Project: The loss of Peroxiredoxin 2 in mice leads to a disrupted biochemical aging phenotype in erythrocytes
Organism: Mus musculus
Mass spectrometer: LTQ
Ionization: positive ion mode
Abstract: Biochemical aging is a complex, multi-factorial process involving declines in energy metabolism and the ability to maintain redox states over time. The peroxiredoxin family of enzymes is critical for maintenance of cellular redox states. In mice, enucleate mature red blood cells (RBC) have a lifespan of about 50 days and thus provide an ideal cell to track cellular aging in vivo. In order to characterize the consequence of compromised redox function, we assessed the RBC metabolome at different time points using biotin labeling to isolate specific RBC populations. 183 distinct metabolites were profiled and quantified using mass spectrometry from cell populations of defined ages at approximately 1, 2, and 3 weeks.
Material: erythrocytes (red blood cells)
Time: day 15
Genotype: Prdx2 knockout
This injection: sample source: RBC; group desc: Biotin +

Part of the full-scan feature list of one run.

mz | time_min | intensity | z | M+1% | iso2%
450.2 | 5.16 | 3.1e4 | - | - | -
290.1 | 5.16 | 3.1e4 | - | - | -
644.7 | 5.16 | 3.0e4 | - | - | -
282.1 | 5.16 | 2.8e4 | - | - | -
479.5 | 5.16 | 2.7e4 | - | - | -
101.1 | 5.16 | 2.6e4 | - | - | -
666.3 | 5.16 | 2.3e4 | - | - | -
703.3 | 5.16 | 2.3e4 | - | - | -
308.2 | 5.16 | 2.2e4 | - | - | -
539.2 | 5.16 | 2.1e4 | - | - | -
516.6 | 5.16 | 2.0e4 | - | - | -
715.2 | 5.16 | 1.4e4 | - | - | -
468.3 | 5.17 | 6.3e4 | - | - | -
393.8 | 5.17 | 5.6e4 | - | - | -
348.0 | 5.17 | 4.9e4 | - | - | -
604.1 | 5.17 | 2.4e4 | - | - | -
531.2 | 5.17 | 1.8e4 | - | - | -
500.6 | 5.17 | 1.4e4 | - | - | -
141.2 | 5.17 | 1.3e4 | - | - | -
398.1 | 5.18 | 7.8e4 | - | - | -
350.3 | 5.18 | 5.4e4 | - | - | -
469.3 | 5.18 | 5.1e4 | - | - | -
351.3 | 5.18 | 3.7e4 | - | - | -
971.0 | 5.18 | 2.4e4 | - | - | -
697.2 | 5.18 | 2.0e4 | - | - | -
826.1 | 5.18 | 6.4e4 | - | - | -
806.6 | 5.18 | 5.6e4 | - | - | -
472.3 | 5.18 | 5.0e4 | 1 | 40 | 29
467.2 | 5.18 | 3.1e4 | - | - | -
832.2 | 5.18 | 2.5e4 | - | - | -
592.7 | 5.18 | 2.0e4 | - | - | -
239.2 | 5.19 | 3.7e4 | - | - | -
721.4 | 5.19 | 2.6e4 | - | - | -
456.4 | 5.19 | 2.4e4 | - | - | -
490.3 | 5.19 | 2.3e4 | - | - | -
776.6 | 5.20 | 6.1e4 | - | - | -
458.1 | 5.20 | 5.8e4 | - | - | -
838.3 | 5.20 | 5.8e4 | - | - | -
464.0 | 5.20 | 4.8e4 | - | - | -
836.6 | 5.20 | 4.3e4 | - | - | -
770.5 | 5.20 | 3.9e4 | - | - | -
758.6 | 5.20 | 3.0e4 | - | - | -
491.3 | 5.20 | 3.0e4 | - | - | -
315.4 | 5.20 | 2.8e4 | - | - | -
374.4 | 5.20 | 2.4e4 | - | - | -
735.5 | 5.20 | 2.1e4 | - | - | -
711.6 | 5.20 | 2.1e4 | - | - | -
113.1 | 5.20 | 1.7e4 | - | - | -
724.8 | 5.20 | 1.7e4 | - | - | -
105.2 | 5.20 | 1.6e4 | - | - | -
465.9 | 5.20 | 8.6e4 | - | - | -
755.2 | 5.20 | 6.7e4 | 1 | 50 | -
213.2 | 5.20 | 5.8e4 | - | - | -
801.6 | 5.20 | 4.8e4 | - | - | -
741.5 | 5.20 | 4.7e4 | - | - | -
800.6 | 5.20 | 4.5e4 | - | - | -
828.7 | 5.20 | 3.7e4 | - | - | -
803.0 | 5.20 | 3.5e4 | - | - | -
406.8 | 5.20 | 2.6e4 | - | - | -
486.9 | 5.20 | 2.5e4 | - | - | -
475.3 | 5.20 | 2.3e4 | - | - | -
684.2 | 5.20 | 2.0e4 | - | - | -
514.1 | 5.20 | 1.9e4 | - | - | -
727.3 | 5.20 | 1.8e4 | - | - | -
634.2 | 5.20 | 1.2e4 | - | - | -
790.4 | 5.21 | 6.8e4 | 1 | 79 | -
414.3 | 5.21 | 3.7e4 | - | - | -
534.2 | 5.21 | 2.3e4 | - | - | -
840.1 | 5.21 | 1.9e4 | - | - | -
535.3 | 5.21 | 1.8e4 | - | - | -
488.4 | 5.21 | 1.8e4 | - | - | -
601.8 | 5.21 | 1.6e4 | - | - | -
492.8 | 5.21 | 1.5e4 | - | - | -
810.4 | 5.22 | 7.8e4 | - | - | -
235.2 | 5.22 | 6.8e4 | - | - | -
195.2 | 5.22 | 5.0e4 | - | - | -
679.5 | 5.22 | 4.6e4 | - | - | -
281.3 | 5.22 | 4.1e4 | - | - | -
429.2 | 5.22 | 3.8e4 | - | - | -
174.2 | 5.22 | 3.1e4 | - | - | -
822.4 | 5.22 | 3.0e4 | - | - | -
502.2 | 5.22 | 2.9e4 | - | - | -
612.3 | 5.22 | 2.5e4 | - | - | -
457.3 | 5.22 | 2.5e4 | - | - | -
577.6 | 5.22 | 1.9e4 | - | - | -
743.4 | 5.22 | 1.7e4 | - | - | -
134.0 | 5.22 | 1.3e4 | - | - | -
807.1 | 5.22 | 8.5e4 | 1 | 39 | -
413.3 | 5.22 | 8.0e4 | - | - | -
804.8 | 5.22 | 7.8e4 | - | - | -
825.3 | 5.22 | 7.3e4 | 1 | 78 | -
409.5 | 5.22 | 6.3e4 | - | - | -
824.2 | 5.22 | 5.5e4 | - | - | -
393.1 | 5.22 | 4.3e4 | - | - | -
212.2 | 5.22 | 3.0e4 | - | - | -
821.5 | 5.22 | 2.8e4 | - | - | -
818.5 | 5.22 | 2.7e4 | - | - | -
762.3 | 5.22 | 2.5e4 | - | - | -
842.2 | 5.22 | 2.2e4 | - | - | -
631.1 | 5.22 | 1.9e4 | - | - | -
729.2 | 5.22 | 1.9e4 | - | - | -
876.2 | 5.22 | 1.8e4 | - | - | -
463.1 | 5.22 | 1.6e4 | - | - | -
524.8 | 5.22 | 1.6e4 | - | - | -
709.6 | 5.22 | 1.6e4 | - | - | -
511.2 | 5.22 | 1.4e4 | - | - | -
660.3 | 5.23 | 8.2e4 | 1 | 29 | -
165.0 | 5.23 | 6.1e4 | - | - | -
782.6 | 5.23 | 3.0e4 | 1 | 59 | -
816.2 | 5.23 | 2.6e4 | - | - | -
250.2 | 5.23 | 2.4e4 | - | - | -
766.4 | 5.23 | 1.7e4 | - | - | -
841.3 | 5.23 | 1.4e4 | - | - | -
233.4 | 5.24 | 3.6e4 | - | - | -
480.4 | 5.24 | 3.1e4 | - | - | -
364.4 | 5.24 | 2.9e4 | - | - | -
237.2 | 5.24 | 2.6e4 | - | - | -
249.2 | 5.24 | 2.4e4 | - | - | -
516.2 | 5.24 | 2.1e4 | - | - | -
691.9 | 5.24 | 1.9e4 | - | - | -
532.4 | 5.24 | 1.8e4 | - | - | -
546.2 | 5.24 | 7.4e4 | - | - | -
366.3 | 5.24 | 6.0e4 | - | - | -
363.2 | 5.24 | 5.7e4 | 1 | 37 | -
242.3 | 5.24 | 4.5e4 | - | - | -
263.3 | 5.24 | 4.2e4 | - | - | -
637.2 | 5.24 | 4.0e4 | 1 | 55 | -
265.3 | 5.24 | 3.7e4 | - | - | -
147.2 | 5.24 | 3.3e4 | - | - | -
159.1 | 5.24 | 2.9e4 | - | - | -
736.6 | 5.24 | 2.8e4 | - | - | -
708.7 | 5.24 | 2.8e4 | - | - | -
587.1 | 5.24 | 2.2e4 | - | - | -
266.3 | 5.24 | 2.1e4 | - | - | -
365.3 | 5.25 | 5.8e4 | - | - | -
867.1 | 5.25 | 5.6e4 | - | - | -
611.2 | 5.25 | 4.3e4 | - | - | -
270.1 | 5.25 | 4.0e4 | - | - | -
838.6 | 5.25 | 3.8e4 | - | - | -
773.7 | 5.25 | 3.2e4 | - | - | -
241.1 | 5.25 | 3.2e4 | - | - | -
530.3 | 5.25 | 2.6e4 | - | - | -
328.5 | 5.25 | 2.5e4 | - | - | -
330.2 | 5.25 | 2.5e4 | - | - | -
682.3 | 5.25 | 1.8e4 | - | - | -
406.2 | 5.25 | 1.7e4 | - | - | -
693.0 | 5.25 | 1.6e4 | - | - | -
806.4 | 5.26 | 4.6e4 | - | - | -
334.1 | 5.26 | 4.1e4 | - | - | -
833.6 | 5.26 | 4.0e4 | - | - | -
811.5 | 5.26 | 3.9e4 | - | - | -
310.2 | 5.26 | 3.6e4 | - | - | -
124.1 | 5.26 | 3.2e4 | - | - | -
763.3 | 5.26 | 2.6e4 | - | - | -
758.3 | 5.26 | 2.6e4 | - | - | -
696.1 | 5.26 | 2.6e4 | - | - | -
647.6 | 5.26 | 2.4e4 | - | - | -
778.4 | 5.26 | 2.4e4 | - | - | -
485.4 | 5.26 | 2.0e4 | - | - | -
592.2 | 5.26 | 2.0e4 | - | - | -
523.9 | 5.26 | 2.0e4 | - | - | -
573.4 | 5.26 | 1.9e4 | - | - | -
690.7 | 5.26 | 1.8e4 | - | - | -
848.2 | 5.26 | 1.8e4 | - | - | -
471.2 | 5.26 | 1.6e4 | - | - | -
790.8 | 5.26 | 1.5e4 | - | - | -
556.0 | 5.26 | 1.5e4 | - | - | -
118.2 | 5.26 | 1.5e4 | - | - | -
670.9 | 5.26 | 1.4e4 | - | - | -
867.9 | 5.26 | 5.6e4 | - | - | -
830.1 | 5.26 | 4.7e4 | - | - | -
866.6 | 5.26 | 4.6e4 | - | - | -
255.2 | 5.26 | 4.1e4 | - | - | -
481.3 | 5.26 | 3.8e4 | - | - | -
788.3 | 5.26 | 3.7e4 | 1 | 58 | -
674.3 | 5.26 | 3.6e4 | 1 | 57 | -
732.2 | 5.26 | 3.1e4 | - | - | -
131.2 | 5.26 | 2.1e4 | - | - | -
887.3 | 5.26 | 2.0e4 | - | - | -
710.6 | 5.26 | 2.0e4 | - | - | -
422.4 | 5.27 | 8.0e4 | - | - | -
854.7 | 5.27 | 7.5e4 | - | - | -
856.8 | 5.27 | 7.0e4 | - | - | -
453.8 | 5.27 | 6.8e4 | - | - | -
793.3 | 5.27 | 6.3e4 | - | - | -
477.2 | 5.27 | 6.2e4 | - | - | -
829.5 | 5.27 | 5.8e4 | 1 | 78 | -
286.2 | 5.27 | 5.2e4 | - | - | -
277.1 | 5.27 | 4.1e4 | - | - | -
483.0 | 5.27 | 3.8e4 | - | - | -
233.2 | 5.27 | 3.5e4 | - | - | -
572.4 | 5.27 | 3.1e4 | - | - | -
699.0 | 5.27 | 2.9e4 | - | - | -
287.3 | 5.27 | 2.9e4 | - | - | -
694.6 | 5.27 | 2.5e4 | - | - | -
537.2 | 5.27 | 2.4e4 | - | - | -
145.1 | 5.27 | 2.1e4 | - | - | -
765.9 | 5.27 | 2.1e4 | - | - | -
785.0 | 5.27 | 2.0e4 | - | - | -
737.7 | 5.27 | 1.9e4 | - | - | -
